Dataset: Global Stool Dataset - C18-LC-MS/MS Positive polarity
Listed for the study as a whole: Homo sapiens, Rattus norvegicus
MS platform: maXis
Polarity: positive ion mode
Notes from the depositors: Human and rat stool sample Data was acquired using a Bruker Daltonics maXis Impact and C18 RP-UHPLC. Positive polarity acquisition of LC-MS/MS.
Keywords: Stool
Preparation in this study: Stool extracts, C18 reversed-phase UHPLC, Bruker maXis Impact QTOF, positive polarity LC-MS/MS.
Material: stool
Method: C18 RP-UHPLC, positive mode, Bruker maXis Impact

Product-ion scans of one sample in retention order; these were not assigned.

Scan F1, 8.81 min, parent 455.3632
# peak_mz	rel. int.
119.0883	28
133.1043	30
155.0783	32
159.1202	31
161.1374	29
165.0959	28
171.1176	30
187.1537	27
189.1701	27
201.1698	32
229.2007	43
255.2121	27
357.2856	34
415.2927	100

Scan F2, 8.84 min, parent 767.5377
# peak_mz	rel. int.
357.2848	9
375.2582	100
376.2596	18
377.2746	34
588.4124	23
589.4207	12
590.4310	9
606.4303	52
607.4341	24
608.4346	13
624.4380	14
625.4422	11
626.4576	9
731.5214	10

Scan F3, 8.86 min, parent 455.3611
# peak_mz	rel. int.
109.1051	26
119.0873	28
147.1197	39
155.0729	24
159.1203	25
161.1360	39
163.1481	31
175.1515	29
189.1676	26
191.1861	31
201.1675	34
219.1787	35
415.2903	100
416.2903	26

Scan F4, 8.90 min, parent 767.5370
# peak_mz	rel. int.
151.0749	11
162.0254	10
375.2589	41
376.2665	13
377.2735	45
546.4057	11
588.4175	44
589.4222	30
590.4325	26
606.4307	100
607.4269	78
608.4388	18
624.4376	42
625.4415	27

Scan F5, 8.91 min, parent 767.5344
# peak_mz	rel. int.
155.0747	14
375.2556	21
377.2756	47
588.4152	41
589.4138	31
590.4167	29
606.4305	100
607.4320	74
608.4427	19
609.4459	20
624.4377	40
625.4473	23
626.4453	26
729.4958	17

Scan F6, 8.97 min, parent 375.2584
# peak_mz	rel. int.
109.1047	29
119.0869	20
133.1023	35
135.1178	37
147.1201	23
161.1358	19
201.1680	26
215.1852	19
247.1743	21
261.1907	31
337.2614	17
355.2652	22
357.2865	17
375.2577	100

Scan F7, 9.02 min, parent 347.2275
# peak_mz	rel. int.
109.0297	6
140.0388	11
149.1350	9
151.1158	8
165.0956	23
173.1143	6
175.1524	6
179.1154	6
205.1212	6
215.1937	6
303.2695	9
319.2313	9
345.3683	7
347.2275	100

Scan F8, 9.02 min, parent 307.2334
# peak_mz	rel. int.
109.0692	34
135.0851	21
143.0908	24
147.0491	22
164.0986	16
165.1313	100
165.1694	16
168.0571	17
175.1524	16
180.1072	19
233.1500	19
253.1422	16
261.2298	17
295.1397	16

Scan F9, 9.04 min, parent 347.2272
# peak_mz	rel. int.
98.9800	10
121.1029	14
133.0659	12
140.0437	13
162.1413	10
165.0960	28
166.0977	15
173.1327	13
177.0226	10
179.1480	11
181.1216	10
189.1348	10
303.2659	12
347.2256	100

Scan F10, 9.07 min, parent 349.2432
# peak_mz	rel. int.
56.0728	11
121.1067	13
131.0835	11
136.0903	11
140.0391	13
160.1258	9
165.0938	13
191.1463	9
267.1693	15
279.1879	10
331.2657	16
333.2487	13
347.2201	24
349.2405	100

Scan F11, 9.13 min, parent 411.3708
# peak_mz	rel. int.
121.1064	18
147.1208	12
149.0991	100
155.0773	14
161.1348	20
162.1419	15
174.1069	15
175.1131	21
189.1306	99
190.1349	15
200.1470	14
203.1470	19
215.1832	19
309.2566	14

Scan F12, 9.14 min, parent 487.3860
# peak_mz	rel. int.
121.1049	11
128.9990	6
133.1053	16
149.1365	7
201.0833	7
213.1658	6
219.1392	7
286.1963	6
287.2498	8
329.2070	8
362.8915	7
485.3220	11
485.3633	7
487.3867	100

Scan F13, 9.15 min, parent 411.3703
# peak_mz	rel. int.
95.0857	16
131.0891	16
133.1024	17
135.1191	21
149.0992	100
150.1022	18
155.0722	20
175.1154	46
187.1172	15
189.1304	96
189.1661	16
190.1353	30
229.0687	15
357.2845	17

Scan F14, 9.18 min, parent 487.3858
# peak_mz	rel. int.
109.1062	4
112.1210	3
147.1289	3
165.0953	4
181.0867	5
189.1672	3
219.1747	3
300.1603	3
330.2477	3
331.2708	3
419.2089	3
485.3329	4
485.3709	3
487.3862	100

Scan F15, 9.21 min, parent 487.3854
# peak_mz	rel. int.
133.1046	8
149.0988	7
171.0282	5
187.1468	5
189.1646	9
201.1665	6
211.1045	5
215.1812	12
341.2577	9
348.2294	6
359.1826	6
418.3120	5
485.3413	9
487.3876	100

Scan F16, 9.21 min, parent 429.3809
# peak_mz	rel. int.
121.1053	8
149.0987	100
150.1004	9
151.0753	7
159.1255	7
161.1314	10
174.1092	6
175.1140	15
176.1150	5
189.1311	54
190.1324	10
203.1450	16
413.3150	5
427.2902	8

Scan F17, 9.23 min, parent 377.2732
# peak_mz	rel. int.
113.9742	10
119.0852	13
135.1149	11
150.9297	10
155.0768	15
184.1161	10
189.0987	10
191.1928	12
219.1829	11
232.2227	10
278.2566	13
315.2314	10
375.2607	28
377.2712	100

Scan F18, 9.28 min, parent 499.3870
# peak_mz	rel. int.
119.0895	5
121.1038	8
166.0965	4
173.1403	5
337.2819	4
385.3199	10
415.3273	17
469.3745	26
469.4427	4
470.3812	7
497.2888	4
497.3375	9
497.3684	9
499.3865	100

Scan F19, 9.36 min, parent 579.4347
# peak_mz	rel. int.
105.0728	10
267.1479	7
271.2114	10
293.2149	26
294.2212	9
295.2354	8
307.2318	10
322.2746	10
362.2366	7
408.3142	7
470.6612	7
510.1337	7
577.3209	8
579.4340	100

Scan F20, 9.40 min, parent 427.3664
# peak_mz	rel. int.
105.0734	48
119.0889	89
121.1041	50
133.1037	90
147.1213	69
149.0973	73
159.1199	82
161.1343	79
175.1520	100
177.1685	57
187.1512	47
189.1302	70
189.1671	45
201.1684	54

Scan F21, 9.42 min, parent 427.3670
# peak_mz	rel. int.
105.0728	38
119.0870	41
133.1039	55
135.1211	42
145.1026	43
147.1190	33
149.0995	100
149.1343	49
161.1350	51
163.1531	31
175.1518	44
189.1302	51
189.1664	57
201.1661	79

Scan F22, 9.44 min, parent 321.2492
# peak_mz	rel. int.
107.0878	7
109.0700	7
119.0870	11
121.1023	8
123.0835	12
145.1058	6
151.1148	100
152.1199	7
165.1312	9
174.1435	6
179.1463	17
265.1835	8
266.1841	8
321.2499	17

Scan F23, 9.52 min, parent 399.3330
# peak_mz	rel. int.
95.0866	22
123.1184	24
133.1038	38
135.1183	30
137.0624	100
146.1116	23
149.0982	29
159.0784	24
161.1347	27
163.0759	36
177.0948	45
187.1521	35
229.1985	29
365.3253	22

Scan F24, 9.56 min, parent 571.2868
# peak_mz	rel. int.
112.0790	22
147.1178	23
155.0707	22
166.0903	25
192.1042	28
201.0580	52
225.0553	26
229.0568	23
289.0899	27
310.1513	37
373.1140	22
401.1068	20
486.2014	100
568.2725	19

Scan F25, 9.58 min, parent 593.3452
# peak_mz	rel. int.
180.1053	36
181.1084	5
299.1439	4
300.1511	2
301.1610	100
302.1629	18
303.1675	3

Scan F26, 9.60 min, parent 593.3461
# peak_mz	rel. int.
180.1044	50
181.1082	5
273.1627	4
299.1433	2
300.1500	2
301.1598	100
302.1627	23
303.1681	5

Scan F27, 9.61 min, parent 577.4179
# peak_mz	rel. int.
95.0834	3
109.0314	2
133.1070	3
173.0892	2
177.1383	2
178.0734	3
180.1004	2
185.0774	2
287.1008	3
324.2057	2
459.8130	2
559.4001	4
575.4014	4
577.4173	100

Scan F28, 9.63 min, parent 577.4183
# peak_mz	rel. int.
114.0419	4
119.0879	4
121.0686	6
180.1082	4
215.1442	4
248.1249	6
254.1140	5
277.2251	5
289.1798	5
293.2123	4
295.2442	4
560.3830	4
575.3967	11
577.4165	100

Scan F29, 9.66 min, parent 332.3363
# peak_mz	rel. int.
91.0565	22
106.0752	8
133.1052	10
150.0905	9
173.0612	15
183.1202	11
193.1281	10
217.1264	9
227.9168	8
235.7585	8
240.2707	100
241.2772	10
253.1252	8
332.3360	95

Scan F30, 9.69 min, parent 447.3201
# peak_mz	rel. int.
109.1036	6
145.1029	10
147.1177	13
149.0978	9
151.0775	16
159.1200	11
161.1353	16
173.1353	9
199.1518	8
255.2146	100
256.2179	19
273.2253	70
274.2277	19
275.2336	7

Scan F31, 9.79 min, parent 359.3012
# peak_mz	rel. int.
95.0875	28
107.0874	53
109.1029	43
121.1035	66
133.1033	26
135.1189	100
147.1192	27
149.1344	81
159.1189	23
161.1347	23
163.1499	43
189.1666	27
195.1412	21
359.2993	35

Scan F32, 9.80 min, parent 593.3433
# peak_mz	rel. int.
180.1046	39
181.1080	7
273.1629	3
301.1598	100
302.1620	23
303.1725	9
304.1749	2
466.2419	4

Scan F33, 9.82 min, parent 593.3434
# peak_mz	rel. int.
180.1046	40
181.1074	4
273.1633	3
293.2137	2
301.1598	100
302.1625	19
303.1735	9
304.1795	2
466.2406	4

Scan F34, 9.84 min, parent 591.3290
# peak_mz	rel. int.
180.1046	46
181.1083	3
273.1656	2
299.1451	3
301.1603	100
302.1623	20
303.1748	15
304.1797	2
466.2424	10
467.2438	2

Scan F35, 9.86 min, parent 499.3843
# peak_mz	rel. int.
125.0639	8
141.0525	11
148.0785	8
164.1521	12
175.1489	13
193.1681	8
203.1098	8
239.2936	8
273.2289	8
294.0771	8
432.2801	9
433.2722	8
497.3639	28
499.3855	100

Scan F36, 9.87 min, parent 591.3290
# peak_mz	rel. int.
124.0786	4
180.1045	44
181.1040	6
273.1657	3
299.1423	5
300.1492	2
301.1595	100
302.1631	19
303.1735	12
304.1787	4
305.1862	2
466.2426	14
467.2447	5

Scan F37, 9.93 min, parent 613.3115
# peak_mz	rel. int.
202.0878	75
206.1240	11
236.1696	10
279.1496	13
311.1436	14
313.1575	100
314.1620	21
315.1719	16
321.2491	92
322.2518	23
323.1476	11
325.1568	53
326.1591	17
613.3160	23

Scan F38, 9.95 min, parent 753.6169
# peak_mz	rel. int.
135.1189	10
149.1348	14
163.1511	10
177.1663	9
191.1828	5
195.1408	11
209.1574	6
245.2299	6
249.1890	9
263.2049	9
323.2787	12
341.2901	21
359.3012	100
360.3047	26

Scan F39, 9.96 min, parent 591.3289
# peak_mz	rel. int.
124.0771	2
180.1047	40
181.1071	4
299.1436	7
301.1600	100
302.1625	21
303.1751	24
304.1771	4
466.2406	9
467.2455	3

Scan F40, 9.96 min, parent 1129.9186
# peak_mz	rel. int.
149.1351	4
163.1509	4
169.1244	3
195.1412	4
223.1728	3
245.2301	3
249.1890	3
263.2050	3
323.2790	5
341.2903	18
342.2932	4
359.3034	100
360.3050	32
361.3072	4

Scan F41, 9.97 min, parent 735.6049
# peak_mz	rel. int.
135.1188	12
149.1346	23
163.1501	14
177.1671	9
195.1407	20
209.1577	11
245.2273	9
249.1887	15
263.2046	9
323.2779	23
341.2888	25
342.2916	10
359.3003	100
360.3042	33

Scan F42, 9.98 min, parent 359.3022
# peak_mz	rel. int.
95.0879	24
107.0878	65
109.1035	50
121.1037	56
133.1037	34
135.1191	100
147.1197	34
149.1351	98
151.1148	24
163.1505	48
177.1303	24
177.1663	24
195.1409	29
359.3012	38

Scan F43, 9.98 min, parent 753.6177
# peak_mz	rel. int.
135.1190	8
149.1348	12
163.1508	9
177.1665	7
181.1250	5
195.1413	10
209.1571	7
245.2301	4
249.1891	8
263.2047	7
323.2790	13
341.2900	17
359.3020	100
360.3047	24

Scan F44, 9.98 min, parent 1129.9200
# peak_mz	rel. int.
149.1348	6
163.1510	6
195.1414	6
209.1572	5
223.1732	5
245.2305	5
249.1891	6
263.2053	5
323.2792	9
341.2903	26
342.2932	7
359.3046	100
360.3053	53
361.3065	6

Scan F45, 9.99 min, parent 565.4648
# peak_mz	rel. int.
121.1038	15
135.1189	28
149.1348	42
163.1504	25
177.1660	14
195.1413	26
203.1813	13
209.1569	15
249.1888	19
263.2068	19
323.2776	25
341.2896	20
359.3008	100
360.3047	34

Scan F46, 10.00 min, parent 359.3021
# peak_mz	rel. int.
95.0874	29
107.0879	50
109.1032	40
121.1035	57
133.1034	30
135.1195	100
147.1192	24
149.1348	79
161.1351	23
163.1503	46
177.1656	21
189.1669	20
195.1408	25
359.3003	34

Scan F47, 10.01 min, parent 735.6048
# peak_mz	rel. int.
135.1186	16
149.1351	17
151.1134	9
163.1511	12
177.1667	9
195.1414	15
209.1571	11
217.1987	8
249.1913	11
301.1447	11
323.2790	28
341.2889	28
359.3002	100
360.3037	27

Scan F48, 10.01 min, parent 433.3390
# peak_mz	rel. int.
113.0613	6
121.1026	6
145.1046	10
147.1188	11
151.0789	7
159.1182	12
161.1357	26
173.1353	11
255.2145	100
256.2175	24
273.2259	71
274.2281	16
415.3272	18
433.3408	7

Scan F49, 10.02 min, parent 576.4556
# peak_mz	rel. int.
133.1057	9
135.1180	9
149.0257	8
149.1352	14
163.1474	11
195.1409	17
249.1896	10
301.1448	100
302.1538	11
323.2772	10
359.3013	31
360.3027	14
399.2929	25
400.2933	9

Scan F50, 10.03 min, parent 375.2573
# peak_mz	rel. int.
95.0863	10
119.0901	11
133.1078	12
135.1210	10
149.1348	16
155.0724	12
161.1328	12
163.1479	10
175.1484	10
177.1321	9
213.1685	9
227.1812	9
359.3046	11
375.2579	100

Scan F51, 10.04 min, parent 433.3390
# peak_mz	rel. int.
121.1030	7
147.1201	18
151.0775	22
159.1188	7
161.1348	25
173.1365	7
191.1095	11
255.2149	100
256.2215	14
273.2253	94
274.2273	20
415.3282	17
416.3289	8
433.3385	9

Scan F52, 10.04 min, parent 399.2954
# peak_mz	rel. int.
107.0878	53
109.1038	43
121.1029	63
135.1198	100
147.1184	45
149.1353	80
159.1194	33
161.1355	40
163.1517	44
175.1502	39
189.1661	32
263.2053	33
323.2780	62
359.3008	42

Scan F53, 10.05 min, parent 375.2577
# peak_mz	rel. int.
107.0872	12
119.0893	12
121.1032	13
127.0780	13
135.1192	12
149.1317	14
163.1459	12
173.1322	11
195.1427	15
321.2563	12
323.2791	12
337.2573	11
341.2921	11
375.2567	100

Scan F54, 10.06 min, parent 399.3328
# peak_mz	rel. int.
107.0880	47
109.1029	41
121.1038	60
123.1196	41
133.1028	42
135.1189	98
147.1193	64
149.1348	91
161.1343	63
163.1511	100
187.1530	38
195.1396	40
323.2806	82
359.3025	79

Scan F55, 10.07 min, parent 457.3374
# peak_mz	rel. int.
133.1037	15
135.1184	15
137.0491	37
143.1118	16
165.0943	26
175.1437	14
177.0564	12
201.1309	11
201.1658	11
257.2345	18
413.2043	12
415.2611	12
455.3195	19
457.3381	100

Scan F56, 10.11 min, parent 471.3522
# peak_mz	rel. int.
133.1010	22
147.1199	17
161.1327	24
165.0940	17
187.1519	18
191.1446	15
199.1451	20
201.1622	14
205.1647	19
229.1668	17
255.2125	13
413.2222	21
431.2201	16
471.3513	100

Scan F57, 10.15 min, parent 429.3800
# peak_mz	rel. int.
91.0574	8
107.0889	8
121.1035	10
137.0627	7
147.1194	8
149.0981	100
150.1019	11
151.0768	24
191.1093	10
227.1800	8
255.2122	11
273.2253	7
324.3302	16
325.3402	7

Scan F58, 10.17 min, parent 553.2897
# peak_mz	rel. int.
119.0911	3
203.0331	3
413.2232	3
421.2032	3
453.2731	5
465.2419	4
473.3500	3
509.2610	17
510.2662	4
524.2477	4
525.2885	8
535.2812	4
551.3666	19
553.2902	100

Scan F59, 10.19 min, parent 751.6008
# peak_mz	rel. int.
135.1194	6
147.1191	5
149.1340	5
161.1354	9
175.1502	5
207.1413	5
321.2646	6
339.2746	34
340.2771	9
357.2852	100
358.2885	31
359.2993	17
375.2965	31
376.2989	9

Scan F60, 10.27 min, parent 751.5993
# peak_mz	rel. int.
135.1189	9
147.1190	6
149.1356	8
161.1349	9
175.1517	8
195.1412	6
249.1904	8
339.2744	29
340.2757	9
357.2849	100
358.2873	29
359.2993	31
375.2957	27
376.3040	7
